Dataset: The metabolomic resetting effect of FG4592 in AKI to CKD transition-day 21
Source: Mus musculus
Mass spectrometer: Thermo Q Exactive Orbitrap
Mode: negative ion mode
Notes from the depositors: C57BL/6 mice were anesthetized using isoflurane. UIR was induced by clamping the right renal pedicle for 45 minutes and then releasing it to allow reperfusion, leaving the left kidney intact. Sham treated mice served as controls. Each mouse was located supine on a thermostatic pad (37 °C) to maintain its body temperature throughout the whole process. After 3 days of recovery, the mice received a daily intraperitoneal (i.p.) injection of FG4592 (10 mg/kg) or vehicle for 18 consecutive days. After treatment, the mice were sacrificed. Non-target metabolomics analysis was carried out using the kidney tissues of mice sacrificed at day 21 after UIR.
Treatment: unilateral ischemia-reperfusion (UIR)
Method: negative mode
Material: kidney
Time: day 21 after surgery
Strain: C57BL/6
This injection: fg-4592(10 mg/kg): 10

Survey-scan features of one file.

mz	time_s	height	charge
141.018	31	1.0e5	-
277.145	31	9.3e4	-
327.233	31	9.0e4	-
171.102	31	8.7e4	-
126.055	31	8.6e4	-
327.218	31	8.6e4	-
233.154	31	8.4e4	-
159.029	31	8.1e4	-
223.082	31	8.1e4	-
85.028	31	7.6e4	-
212.999	31	7.1e4	-
162.055	31	6.8e4	-
109.039	31	6.5e4	-
185.081	31	6.2e4	-
287.166	31	6.1e4	-
123.019	31	6.0e4	-
211.061	31	6.0e4	-
113.034	31	5.9e4	-
196.984	31	5.9e4	-
227.067	31	5.6e4	-
96.959	31	5.4e4	-
329.234	31	5.3e4	-
189.040	31	5.1e4	-
173.117	31	5.0e4	-
123.055	31	4.8e4	-
179.045	31	4.7e4	-
167.045	31	4.6e4	-
156.102	31	4.6e4	-
169.061	31	4.4e4	-
182.045	31	4.4e4	-
153.054	31	4.0e4	-
159.055	31	3.8e4	-
141.066	31	3.8e4	-
155.034	31	3.7e4	-
185.092	31	3.7e4	-
208.097	31	3.7e4	-
139.039	31	3.6e4	-
190.050	31	3.6e4	-
185.117	31	3.5e4	-
144.922	32	5.2e5	-
137.890	32	5.2e5	-
213.055	32	4.9e5	-
125.034	32	4.4e5	-
117.927	32	4.1e5	-
140.985	32	2.3e5	-
151.039	32	1.9e5	-
124.003	32	1.8e5	-
219.050	32	1.7e5	-
114.933	32	1.5e5	-
94.979	32	1.4e5	-
139.014	32	1.3e5	-
197.066	32	1.1e5	-
193.050	32	1.0e5	-
150.055	32	9.5e4	-
166.050	32	9.2e4	-
154.050	32	8.8e4	-
153.018	32	8.7e4	-
160.039	32	8.5e4	-
139.050	32	8.0e4	-
163.039	32	7.8e4	-
110.034	32	7.5e4	-
186.113	32	6.6e4	-
165.066	32	6.2e4	-
227.128	32	5.6e4	-
134.023	32	5.1e4	-
153.066	32	5.1e4	-
173.045	32	5.0e4	-
100.039	32	4.9e4	-
169.086	32	4.9e4	-
167.034	32	4.8e4	-
178.086	32	4.8e4	-
170.081	32	4.6e4	-
152.070	32	4.2e4	-
134.035	32	4.1e4	-
174.955	34	2.5e5	-
158.977	34	1.4e5	-
155.045	34	7.1e4	-
127.039	34	6.3e4	-
161.035	34	5.5e4	-
118.040	34	5.4e4	-
119.024	34	4.3e4	-
163.003	34	3.8e4	-
109.028	34	3.8e4	-
176.034	34	3.5e4	-
162.030	34	3.3e4	-
137.034	35	1.5e5	-
110.023	35	1.1e5	-
146.081	35	6.0e4	-
147.019	35	5.3e4	-
172.829	35	3.6e4	-
163.014	35	3.6e4	-
184.072	35	2.7e4	-
198.076	35	2.4e4	-
126.029	37	2.6e5	-
130.050	37	2.2e5	-
171.019	37	2.2e5	-
216.012	37	5.5e4	-
176.894	37	3.2e4	-
117.018	38	2.3e5	-
162.019	38	1.5e5	-
118.925	38	9.3e4	-
154.946	38	4.8e4	-
194.913	38	4.5e4	-
274.888	38	2.9e4	-
238.870	38	2.6e4	-
149.023	40	7.2e4	-
194.896	40	5.7e4	-
188.034	40	2.7e4	-
172.039	40	2.7e4	-
127.013	41	2.3e5	1
234.872	41	2.4e4	-
176.045	41	2.7e4	-
134.046	42	5.4e5	-
144.065	42	2.5e5	-
135.893	42	2.1e5	-
129.037	42	1.5e5	-
130.050	42	2.6e5	-
126.029	42	2.6e5	-
123.007	42	1.2e5	-
141.029	42	1.0e5	-
112.014	42	9.7e4	-
288.909	42	4.9e4	-
118.931	42	2.8e4	-
168.029	42	2.4e4	-
235.953	42	6.7e4	-
186.076	42	3.0e4	-
158.081	43	4.2e5	-
286.912	43	8.7e4	-
174.022	43	3.9e4	-
241.119	43	2.8e4	-
206.082	43	2.5e4	-
134.046	44	5.4e5	-
151.025	44	2.8e5	-
274.881	44	1.4e5	-
194.896	44	5.3e4	-
352.858	44	3.8e4	-
161.081	44	2.3e4	-
112.984	44	4.8e5	1
144.065	44	2.5e5	-
253.093	44	5.2e4	-
159.084	44	3.9e4	-
200.092	44	3.2e4	-
136.890	45	5.0e5	-
142.050	45	3.3e5	1
194.914	45	6.0e4	-
152.045	45	3.9e4	-
133.049	45	7.3e4	-
197.902	45	4.8e4	-
213.087	45	2.6e4	-
119.033	45	1.0e5	-
428.838	45	4.8e4	-
138.029	45	4.3e4	-
218.963	45	3.9e4	-
134.046	46	4.8e5	-
116.070	46	3.4e5	-
232.924	46	5.9e4	-
138.026	46	3.6e4	-
290.894	46	3.0e4	-
112.984	46	4.7e5	-
117.018	46	3.0e5	-
350.861	46	2.5e5	-
151.014	46	8.3e4	-
171.946	46	4.2e4	-
158.081	46	3.8e5	-
125.034	46	2.5e5	-
130.050	46	2.5e5	1
144.065	46	2.4e5	-
126.029	46	2.2e5	-
113.023	46	1.4e5	-
210.931	46	1.3e5	-
209.934	46	4.2e4	-
194.896	47	5.6e4	-
175.060	47	4.0e4	-
177.030	47	3.3e4	-
189.076	47	2.4e4	-
112.984	47	4.8e5	-
136.890	47	4.6e5	-
88.002	47	5.0e4	-
134.046	48	4.7e5	-
125.034	48	2.2e5	-
130.050	48	2.2e5	-
119.033	48	9.7e4	-
136.027	48	2.8e4	-
368.871	48	2.7e4	-
491.342	48	5.2e4	1
194.082	48	2.4e4	-
130.086	49	6.3e5	-
136.890	49	4.6e5	-
172.957	49	2.1e5	-
351.860	49	7.8e4	-
174.055	49	3.1e4	-
130.050	49	2.5e5	-
127.013	49	2.3e5	1
201.112	49	3.6e4	-
240.871	49	3.2e4	-
134.046	49	4.7e5	-
102.955	49	2.8e4	-
112.984	50	4.8e5	-
144.065	50	2.6e5	-
125.034	50	2.3e5	-
